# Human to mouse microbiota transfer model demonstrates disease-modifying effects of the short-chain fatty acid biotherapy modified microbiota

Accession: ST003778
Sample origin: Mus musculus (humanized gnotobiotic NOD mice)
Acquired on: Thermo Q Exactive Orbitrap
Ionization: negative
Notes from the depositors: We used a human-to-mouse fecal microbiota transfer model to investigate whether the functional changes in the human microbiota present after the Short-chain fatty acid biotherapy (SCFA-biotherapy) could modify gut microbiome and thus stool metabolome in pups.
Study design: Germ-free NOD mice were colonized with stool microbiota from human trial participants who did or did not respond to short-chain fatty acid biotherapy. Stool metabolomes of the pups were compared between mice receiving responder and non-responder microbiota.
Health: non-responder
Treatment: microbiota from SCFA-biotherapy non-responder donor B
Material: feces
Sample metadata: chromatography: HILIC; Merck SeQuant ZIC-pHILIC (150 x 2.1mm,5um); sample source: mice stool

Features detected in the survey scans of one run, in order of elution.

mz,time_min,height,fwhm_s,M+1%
106.041,0.91,1.2e6,11,-
106.041,1.20,1.0e6,7,6
106.041,2.19,1.1e6,4,7
713.473,2.91,2.9e5,8,29
487.305,2.93,9.4e5,11,31
509.249,3.05,2.2e6,14,71
923.504,3.05,1.3e6,13,48
486.256,3.05,1.1e6,13,-
742.536,3.05,2.8e5,8,-
739.583,3.05,2.7e5,6,-
740.519,3.07,1.1e6,11,-
817.502,3.07,6.3e5,10,-
1019.503,3.07,6.1e5,11,52
435.735,3.07,5.7e5,8,-
448.240,3.07,5.6e5,8,-
449.750,3.07,5.5e5,9,-
654.459,3.07,4.7e5,7,-
450.334,3.07,3.3e5,6,-
451.844,3.07,3.0e5,7,-
865.501,3.08,2.4e6,12,52
566.480,3.08,7.3e5,9,-
460.241,3.08,5.2e5,12,-
687.555,3.08,5.1e5,9,-
815.495,3.08,3.6e5,6,-
603.432,3.08,3.5e5,6,-
578.486,3.08,3.2e5,7,-
433.331,3.08,2.8e5,5,-
899.502,3.08,2.8e5,9,-
549.451,3.10,1.8e6,13,-
462.253,3.10,1.5e6,13,-
495.348,3.10,1.2e6,13,-
486.758,3.10,6.7e5,10,-
460.347,3.10,4.9e5,5,-
459.841,3.10,4.0e5,7,-
442.336,3.10,3.5e5,6,-
560.475,3.10,3.3e5,6,-
738.506,3.11,2.8e6,15,56
639.495,3.11,2.4e6,16,47
326.225,3.11,9.7e5,13,-
653.456,3.11,7.9e5,10,-
625.478,3.11,7.5e5,7,-
616.461,3.11,5.6e5,7,-
778.527,3.11,4.8e5,6,-
484.317,3.11,4.4e5,5,-
715.586,3.11,3.7e5,8,67
472.241,3.11,2.9e5,5,-
475.288,3.13,2.4e6,15,-
489.276,3.13,1.5e6,11,29
565.446,3.13,6.1e5,6,-
496.315,3.13,5.4e5,5,-
485.248,3.13,4.2e5,9,-
510.757,3.13,4.0e5,11,-
387.155,3.13,3.8e5,7,-
436.238,3.13,3.1e5,7,-
449.247,3.14,1.4e6,14,-
311.222,3.14,1.2e6,7,-
552.463,3.14,1.2e6,13,-
571.436,3.14,9.9e5,11,-
286.724,3.14,9.8e5,7,-
552.336,3.14,9.2e5,7,-
462.756,3.14,6.9e5,10,-
492.322,3.16,1.6e6,12,-
590.449,3.16,1.2e6,9,-
715.509,3.16,9.0e5,11,-
505.298,3.16,7.5e5,8,-
365.342,3.17,3.0e6,11,-
591.462,3.17,3.0e6,14,43
605.440,3.17,1.4e6,9,-
94.980,3.17,1.1e6,14,-
476.292,3.17,1.0e6,9,-
339.326,3.19,2.1e6,12,-
429.373,3.20,2.8e6,10,37
589.446,3.20,2.5e6,16,-
415.358,3.20,2.2e6,11,-
435.233,3.20,1.4e6,5,-
577.481,3.20,1.4e6,12,-
293.212,3.20,1.2e6,5,-
294.219,3.25,2.4e6,8,-
525.325,3.27,1.8e6,6,-
327.253,3.75,2.9e6,8,-
387.254,3.78,2.6e6,8,-
491.277,3.82,2.7e6,5,-
399.275,3.84,2.9e6,7,-
447.346,3.88,2.4e6,9,-
283.191,3.93,2.9e6,6,-
270.252,3.94,2.5e6,14,-
471.312,3.99,3.0e6,48,-
433.332,4.05,2.8e6,49,-
195.086,4.08,2.8e6,18,-
524.300,4.09,2.8e6,14,-
375.290,4.11,2.3e6,6,-
563.268,4.14,3.0e6,23,-
395.170,4.14,2.3e6,15,-
199.134,4.14,2.2e6,7,-
467.275,4.15,2.9e6,17,-
340.187,4.15,2.4e6,7,-
247.134,4.21,3.0e6,14,-
255.160,4.21,2.5e6,32,-
320.228,4.23,3.0e6,22,-
382.169,4.23,2.7e6,17,-
